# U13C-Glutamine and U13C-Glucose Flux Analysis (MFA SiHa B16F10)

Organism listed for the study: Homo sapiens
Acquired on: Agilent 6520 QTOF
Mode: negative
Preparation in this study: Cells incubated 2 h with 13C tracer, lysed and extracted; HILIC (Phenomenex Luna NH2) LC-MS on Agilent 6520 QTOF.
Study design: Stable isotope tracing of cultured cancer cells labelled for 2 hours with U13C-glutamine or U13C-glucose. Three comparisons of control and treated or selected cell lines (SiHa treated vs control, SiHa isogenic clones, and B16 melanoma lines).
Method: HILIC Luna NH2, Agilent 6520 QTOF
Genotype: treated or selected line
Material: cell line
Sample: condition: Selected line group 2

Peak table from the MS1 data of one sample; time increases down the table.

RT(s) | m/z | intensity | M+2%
1037 | 348.861 | 9.8e2 | -
1038 | 229.047 | 2.4e3 | -
1038 | 275.103 | 1.7e3 | -
1038 | 178.895 | 1.7e3 | -
1039 | 117.929 | 1.5e3 | -
1039 | 291.094 | 1.0e3 | -
1040 | 254.958 | 1.8e3 | -
1040 | 428.839 | 1.8e3 | -
1041 | 430.831 | 1.6e3 | -
1041 | 311.899 | 1.5e3 | -
1041 | 236.865 | 9.8e2 | -
1042 | 428.835 | 1.4e3 | -
1042 | 230.861 | 1.0e3 | -
1043 | 176.981 | 2.4e3 | -
1043 | 271.089 | 1.6e3 | -
1043 | 283.265 | 1.1e3 | -
1044 | 250.067 | 1.4e3 | -
1045 | 220.887 | 1.5e3 | -
1045 | 449.287 | 1.5e3 | -
1046 | 248.062 | 1.2e3 | -
1046 | 235.181 | 1.1e3 | -
1047 | 146.040 | 1.3e3 | -
1047 | 304.167 | 1.2e3 | -
1048 | 309.092 | 2.8e3 | -
1049 | 271.077 | 1.5e3 | -
1049 | 288.083 | 1.4e3 | -
1049 | 459.306 | 1.3e3 | -
1050 | 287.079 | 2.1e3 | -
1051 | 430.836 | 2.1e3 | -
1051 | 308.838 | 1.8e3 | -
1051 | 177.030 | 1.6e3 | -
1052 | 535.807 | 1.4e3 | -
1052 | 439.874 | 1.4e3 | -
1052 | 311.098 | 1.3e3 | -
1054 | 330.846 | 1.5e3 | -
1054 | 536.805 | 1.3e3 | -
1054 | 416.867 | 1.2e3 | -
1054 | 230.858 | 1.1e3 | -
1055 | 310.093 | 2.5e3 | -
1055 | 288.914 | 2.3e3 | -
